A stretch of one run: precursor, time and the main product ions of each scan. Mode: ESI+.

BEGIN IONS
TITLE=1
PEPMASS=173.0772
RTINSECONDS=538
117.0617 444
129.0651 416
140.0645 398
145.0747 407
145.0932 426
146.0790 379
159.0934 712
160.1010 999
165.0756 370
170.0973 407
END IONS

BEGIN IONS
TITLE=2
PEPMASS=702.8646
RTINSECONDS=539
122.1001 176
158.9619 148
168.0141 145
182.8959 148
226.9529 999
333.9524 148
520.3165 154
640.5008 151
658.5433 157
699.7194 157
END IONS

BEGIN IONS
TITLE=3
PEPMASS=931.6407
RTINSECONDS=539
216.9331 395
226.9552 999
241.0843 452
244.1721 401
277.1116 445
323.1248 426
362.9318 426
872.6138 439
929.2343 643
931.6438 942
END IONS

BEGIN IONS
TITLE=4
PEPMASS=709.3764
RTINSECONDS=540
122.0978 999
123.0950 263
175.9618 299
216.9150 268
363.1923 273
371.1831 263
474.3101 263
495.2585 355
669.4133 319
693.3698 324
END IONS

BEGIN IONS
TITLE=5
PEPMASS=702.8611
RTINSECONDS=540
158.9631 313
159.9598 132
226.9525 999
273.8925 184
295.1537 149
357.2551 178
362.9302 194
431.2446 130
574.0157 138
631.3285 127
END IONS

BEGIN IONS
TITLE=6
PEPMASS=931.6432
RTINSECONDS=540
158.9620 413
226.9581 928
277.1137 782
287.0921 364
305.1054 646
323.1136 461
587.3540 407
872.6525 402
928.6862 500
931.6340 999
END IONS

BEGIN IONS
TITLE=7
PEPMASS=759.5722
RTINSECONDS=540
158.9627 356
265.9645 465
423.2114 376
424.2099 342
535.3314 732
554.9124 329
596.0245 376
647.4423 554
757.5468 493
759.5758 999
END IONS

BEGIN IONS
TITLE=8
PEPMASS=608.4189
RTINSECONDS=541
240.9657 37
282.2830 57
283.2618 71
301.0359 38
317.0568 66
335.0676 94
565.2695 57
566.2681 38
605.3975 47
608.4191 999
END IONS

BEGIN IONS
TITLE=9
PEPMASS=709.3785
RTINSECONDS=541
122.0950 999
139.0709 139
216.9184 141
371.1530 294
474.3078 269
483.3600 141
531.3751 159
693.3456 187
695.3491 173
709.3768 456
END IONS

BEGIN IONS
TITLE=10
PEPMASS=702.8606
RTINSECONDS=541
158.9642 285
162.9431 102
225.8718 121
226.9511 999
227.9525 174
294.9439 155
362.9241 198
448.0851 111
699.5259 106
700.4474 121
END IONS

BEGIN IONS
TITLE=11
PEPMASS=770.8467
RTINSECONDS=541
129.9859 91
158.9632 265
170.0801 108
194.9933 115
222.0918 95
226.9492 999
227.9531 205
265.9647 99
362.9301 138
430.9056 138
END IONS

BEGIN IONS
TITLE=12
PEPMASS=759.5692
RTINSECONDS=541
177.1024 158
217.0838 170
423.1992 155
536.3071 236
647.4506 179
714.3856 182
757.4821 262
757.5388 167
757.5508 170
759.5757 999
END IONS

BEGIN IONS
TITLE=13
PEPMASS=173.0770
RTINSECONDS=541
107.0593 546
114.1460 533
115.0515 519
132.0476 599
144.0751 480
156.0863 706
157.0822 559
159.0903 999
160.0975 959
171.1044 493
END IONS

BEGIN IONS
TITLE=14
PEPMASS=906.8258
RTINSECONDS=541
158.9642 371
199.1228 207
226.9520 999
242.9181 178
275.1261 166
294.9367 257
362.9237 430
430.9167 172
565.4249 193
565.4565 166
END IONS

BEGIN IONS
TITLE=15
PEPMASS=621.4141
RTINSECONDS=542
105.0710 170
170.9300 170
226.9679 347
287.1151 285
299.0183 245
315.0506 224
333.0606 224
335.0620 336
619.3849 217
621.4169 999
END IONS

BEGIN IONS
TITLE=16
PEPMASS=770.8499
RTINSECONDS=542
102.0391 122
108.0790 154
158.9633 447
159.9710 112
226.9490 999
227.9543 193
294.9539 125
463.3332 134
524.1135 117
767.6111 115
END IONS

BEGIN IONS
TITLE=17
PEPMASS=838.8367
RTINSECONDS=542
132.1504 191
158.9632 244
184.8913 191
226.9519 999
282.2711 216
294.9347 265
352.8945 185
362.9276 400
498.9160 299
547.4000 174
END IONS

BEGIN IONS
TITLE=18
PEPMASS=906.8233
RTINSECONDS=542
135.0016 123
158.9612 172
226.9500 999
227.9531 291
265.9604 116
313.1054 114
320.8613 121
362.9274 482
422.8800 128
430.9089 450
END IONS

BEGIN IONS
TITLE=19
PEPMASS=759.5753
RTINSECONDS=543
107.9652 261
175.1247 405
216.9258 415
226.9513 521
252.1648 280
266.9684 256
315.2079 343
535.3074 319
647.4490 362
759.5648 999
END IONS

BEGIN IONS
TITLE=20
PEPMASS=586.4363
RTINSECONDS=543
175.9545 346
252.9904 398
306.1249 659
317.2076 353
362.1857 398
418.2504 999
474.3106 842
530.3790 438
531.3682 450
584.3889 359
END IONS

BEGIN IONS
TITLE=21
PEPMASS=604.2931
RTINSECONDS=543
129.9828 323
226.9522 377
299.0274 369
315.0589 411
317.0501 538
333.0717 592
334.0620 427
563.2769 999
564.2676 384
601.4573 430
END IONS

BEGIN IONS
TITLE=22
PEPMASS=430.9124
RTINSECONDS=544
158.9625 454
165.0894 195
226.9492 408
241.1933 253
311.2954 999
350.1743 241
363.1379 207
378.1347 258
381.3539 270
429.3151 408
END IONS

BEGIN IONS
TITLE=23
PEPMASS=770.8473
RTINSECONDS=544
106.9481 106
108.0749 132
158.9633 429
226.9529 999
227.9550 145
294.9385 143
362.9342 405
430.9128 128
462.8195 111
608.4222 108
END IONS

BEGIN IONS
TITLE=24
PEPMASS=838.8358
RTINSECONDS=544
158.9626 364
226.9525 999
280.2751 104
283.2586 148
294.9369 235
329.2520 106
362.9228 229
363.9335 108
566.8819 112
654.7576 90
END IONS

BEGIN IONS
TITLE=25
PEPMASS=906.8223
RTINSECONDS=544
154.0832 88
158.9636 430
216.9297 86
226.9507 999
227.9542 102
362.9257 349
430.9147 158
498.9050 120
565.4241 217
685.4421 118
END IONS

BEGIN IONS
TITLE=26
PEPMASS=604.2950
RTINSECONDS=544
191.1419 430
299.0299 463
301.0204 580
315.0586 999
333.0677 441
335.0625 664
537.3980 458
563.2605 809
564.2609 514
565.2823 452
END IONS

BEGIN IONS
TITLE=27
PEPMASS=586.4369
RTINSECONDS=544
158.9650 535
250.0644 358
281.2856 288
306.1262 267
312.2951 226
362.1826 535
418.2490 555
419.2508 238
474.3116 999
531.3640 259
END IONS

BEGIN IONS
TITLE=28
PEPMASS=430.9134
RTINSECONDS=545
158.9634 999
244.1336 169
269.1041 259
298.0223 222
311.1905 185
311.2952 936
312.3029 365
325.1671 233
429.0810 169
429.3308 174
END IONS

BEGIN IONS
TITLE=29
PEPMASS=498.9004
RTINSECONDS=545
129.9910 182
144.9247 142
158.9643 999
184.8895 157
226.9498 212
230.9292 130
265.9755 176
299.1470 130
366.9080 133
442.2541 148
END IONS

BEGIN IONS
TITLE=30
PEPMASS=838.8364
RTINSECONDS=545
158.9643 249
174.0807 80
226.9498 999
227.9535 106
283.2712 135
294.9388 117
320.8674 80
362.9268 269
430.9146 103
565.1271 85
END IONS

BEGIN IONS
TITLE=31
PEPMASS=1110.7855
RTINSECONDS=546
158.9633 275
226.9501 999
294.9384 271
294.9653 203
354.1725 196
362.9192 532
430.9159 599
444.2068 243
452.0012 196
498.8895 368
END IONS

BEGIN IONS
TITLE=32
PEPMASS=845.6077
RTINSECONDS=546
187.0610 423
226.9521 999
227.9565 430
242.9265 438
251.0989 438
279.0842 653
498.8950 569
556.8732 430
561.3501 638
673.4620 453
END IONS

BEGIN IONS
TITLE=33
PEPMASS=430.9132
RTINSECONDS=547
158.9672 654
165.7965 278
184.8922 247
226.9537 284
308.0173 247
311.2007 271
311.2892 999
312.2828 240
362.2409 284
395.1595 259
END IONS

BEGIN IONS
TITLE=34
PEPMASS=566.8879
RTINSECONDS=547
154.0862 207
158.9634 800
215.1330 271
226.9510 999
248.9398 224
269.2508 216
381.2426 241
499.3719 241
558.3767 212
563.3643 555
END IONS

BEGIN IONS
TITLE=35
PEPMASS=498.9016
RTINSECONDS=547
153.1266 237
158.9651 999
174.9403 221
226.9481 737
252.9503 247
441.3668 201
496.1969 227
496.2501 232
496.3299 227
497.3236 201
END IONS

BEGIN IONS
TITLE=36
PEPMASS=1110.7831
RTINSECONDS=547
199.9078 216
226.9509 999
242.9212 282
294.9364 257
355.2104 220
430.9201 539
431.9177 332
498.9034 377
567.8937 228
634.8966 220
END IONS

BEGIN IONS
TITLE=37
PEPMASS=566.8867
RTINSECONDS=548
106.8682 207
158.9629 999
200.0992 203
226.9087 203
226.9507 953
230.9440 203
261.2315 239
563.3773 373
564.3727 520
564.6305 239
END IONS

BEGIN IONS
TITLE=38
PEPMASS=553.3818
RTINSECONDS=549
217.1520 335
226.9507 465
235.1339 308
265.9590 315
298.3493 876
485.4029 308
550.6212 650
551.3844 814
551.6606 445
553.3894 999
END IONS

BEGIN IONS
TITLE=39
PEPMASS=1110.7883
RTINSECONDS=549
226.9520 999
338.6954 252
362.9210 339
378.9066 275
430.9119 280
444.2021 243
498.9034 500
507.1140 243
566.8925 330
591.7985 243
END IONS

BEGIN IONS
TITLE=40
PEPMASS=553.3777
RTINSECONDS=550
166.0888 536
201.1140 558
213.0129 463
299.3601 431
315.1774 410
331.1809 442
550.6247 558
551.3713 473
551.8116 421
553.3715 999
END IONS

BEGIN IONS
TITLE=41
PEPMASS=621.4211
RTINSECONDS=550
226.9572 206
242.9716 198
315.0549 617
317.0439 274
333.0685 999
335.0205 188
335.0686 270
510.8364 206
521.2271 339
621.4231 400
END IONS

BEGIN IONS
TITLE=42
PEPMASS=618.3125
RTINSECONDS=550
316.0565 308
317.0514 200
333.0663 999
333.1106 190
335.0696 850
423.8810 183
521.2202 480
522.2402 266
523.2294 225
615.9934 187
END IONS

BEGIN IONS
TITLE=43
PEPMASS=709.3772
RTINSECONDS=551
158.9668 524
159.9663 333
174.9398 432
226.9559 999
320.8733 446
401.9211 333
565.3196 326
677.7316 376
695.3423 369
707.4582 539
END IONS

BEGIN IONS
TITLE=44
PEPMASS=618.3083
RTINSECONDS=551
219.0974 358
226.9501 358
250.1810 350
280.9188 358
315.0602 999
329.2017 395
333.0648 865
521.2209 358
615.1456 365
616.3426 865
END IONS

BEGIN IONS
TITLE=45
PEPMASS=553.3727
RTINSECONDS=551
133.9828 347
145.9587 339
184.8780 347
210.1087 339
298.3354 347
439.9867 355
550.2544 330
551.3641 528
551.6304 999
553.3677 512
END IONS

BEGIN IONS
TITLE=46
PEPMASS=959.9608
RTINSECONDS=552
158.9602 999
228.9486 437
254.8875 416
296.9401 489
349.8732 458
452.8253 437
537.3981 572
547.0659 468
747.6514 468
796.6970 531
END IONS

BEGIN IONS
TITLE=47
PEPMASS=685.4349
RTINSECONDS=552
126.8913 456
129.9849 377
133.0859 447
225.0443 350
256.8296 535
346.7715 386
361.8727 368
388.2729 368
672.3127 359
685.4292 999
END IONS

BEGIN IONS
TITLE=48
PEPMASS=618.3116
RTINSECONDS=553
158.9664 999
226.9442 708
299.0256 916
315.0468 652
319.0507 680
332.8121 736
335.0562 638
422.0259 611
614.4963 666
616.3361 721
END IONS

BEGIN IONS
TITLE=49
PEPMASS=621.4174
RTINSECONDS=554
158.9693 573
230.9320 370
243.9624 321
325.1526 342
333.0628 510
335.0622 349
536.7721 342
601.3267 335
602.3423 349
621.4185 999
END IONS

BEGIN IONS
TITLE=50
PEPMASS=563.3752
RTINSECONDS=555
217.2078 404
226.9464 999
254.1833 454
289.9040 434
337.1114 383
354.8318 394
541.6758 464
543.2849 596
561.3904 565
563.3791 676
END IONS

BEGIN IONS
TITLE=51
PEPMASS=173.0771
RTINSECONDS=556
101.9389 431
132.0664 441
143.0689 78
156.9666 372
157.0977 313
158.1122 294
159.0847 382
160.0973 999
END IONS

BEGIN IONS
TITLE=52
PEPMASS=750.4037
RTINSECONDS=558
631.4134 122
638.3065 83
693.3517 243
694.3503 115
695.3491 194
696.3375 101
709.3773 999
710.3817 300
711.3824 550
712.3824 191
END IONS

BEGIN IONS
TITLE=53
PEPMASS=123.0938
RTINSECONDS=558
106.0644 669
107.0732 999
121.0961 312
END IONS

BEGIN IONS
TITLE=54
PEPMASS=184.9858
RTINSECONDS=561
97.9659 414
98.9612 454
103.9723 464
116.9724 434
117.9590 596
126.9668 999
128.9646 484
145.9565 424
159.0894 545
171.1098 434
END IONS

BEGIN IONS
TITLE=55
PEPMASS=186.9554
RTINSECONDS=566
100.9304 461
100.9564 999
102.9500 538
105.9360 549
126.9672 494
128.9577 626
128.9608 571
148.9632 461
170.0925 516
171.9336 615
END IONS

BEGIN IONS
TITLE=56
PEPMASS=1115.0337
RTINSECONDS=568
164.9416 222
178.0286 171
194.0361 999
195.0367 196
196.0354 589
686.6069 171
691.0471 201
772.4318 218
915.5143 188
984.4362 175
END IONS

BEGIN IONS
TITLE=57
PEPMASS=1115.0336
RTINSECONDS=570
117.9497 77
137.9422 130
176.0053 91
178.0205 107
192.0218 188
194.0349 999
195.0477 112
196.0322 390
204.0259 88
1025.7377 79
END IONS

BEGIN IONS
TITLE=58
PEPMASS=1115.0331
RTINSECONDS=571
119.8619 176
158.9736 192
176.0216 146
179.0018 158
194.0334 999
196.0343 593
202.0166 146
299.8767 165
931.9127 131
1045.2271 207
END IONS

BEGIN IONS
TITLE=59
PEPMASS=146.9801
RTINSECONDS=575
112.9563 880
120.0231 452
121.9650 761
123.9579 999
END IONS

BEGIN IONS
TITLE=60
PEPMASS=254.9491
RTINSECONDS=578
131.8951 434
142.0757 500
165.9008 999
168.9279 869
174.9196 489
176.9710 489
178.9198 565
193.9092 467
195.9071 500
201.9226 586
END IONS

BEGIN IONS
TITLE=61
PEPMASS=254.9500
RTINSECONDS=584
101.9528 468
131.0002 478
153.8687 638
155.9794 446
157.9743 542
165.8991 542
168.9252 542
178.9192 436
213.9288 436
216.9407 999
END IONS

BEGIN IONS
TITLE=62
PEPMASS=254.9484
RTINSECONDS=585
133.9091 385
134.9406 572
167.9143 427
169.9220 458
174.9715 354
183.9105 375
195.9146 520
201.9415 416
216.9462 999
234.9436 448
END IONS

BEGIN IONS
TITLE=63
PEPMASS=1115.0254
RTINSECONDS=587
99.1130 248
192.0172 387
193.8917 294
194.0336 999
196.0330 410
197.0417 225
204.0257 277
844.0015 254
923.0012 237
926.4693 294
END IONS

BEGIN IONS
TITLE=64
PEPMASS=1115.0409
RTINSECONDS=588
149.0119 258
151.0084 276
176.0205 247
194.0340 999
195.0373 304
196.0330 672
204.0204 184
537.5467 212
852.4255 190
874.5208 218
END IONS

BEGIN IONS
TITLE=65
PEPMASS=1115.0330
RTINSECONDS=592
134.0155 272
182.0023 285
193.9255 306
194.0318 999
195.0377 299
196.0329 503
197.0362 279
202.0269 421
206.0240 340
757.1199 333
END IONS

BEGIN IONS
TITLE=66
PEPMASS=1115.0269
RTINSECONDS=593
107.9676 164
178.0189 185
192.0147 197
194.0371 999
196.0324 315
225.0146 160
676.3452 227
827.5864 168
841.0503 239
922.0592 189
END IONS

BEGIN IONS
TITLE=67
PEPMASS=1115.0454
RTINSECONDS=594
154.9345 328
164.0632 344
192.0228 384
193.8558 352
194.0348 999
196.0315 871
522.0164 304
800.9390 320
834.6205 320
871.0388 304
END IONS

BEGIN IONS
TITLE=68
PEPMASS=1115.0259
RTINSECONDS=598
107.9612 216
194.0346 999
195.0434 237
396.7663 263
748.4620 210
758.7831 189
779.5875 195
832.6197 195
878.7438 252
972.8525 263
END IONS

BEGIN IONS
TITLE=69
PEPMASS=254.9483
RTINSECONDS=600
139.9572 519
150.9136 372
165.9017 999
165.9215 382
167.9132 421
168.9192 578
185.9321 382
186.9322 401
205.9118 470
208.9360 421
END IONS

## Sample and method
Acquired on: maXis
Material: natural product library compound MLS001146619
Run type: standard
Method: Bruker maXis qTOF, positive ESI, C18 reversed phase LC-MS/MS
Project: NIH Natural Products Library
Accession: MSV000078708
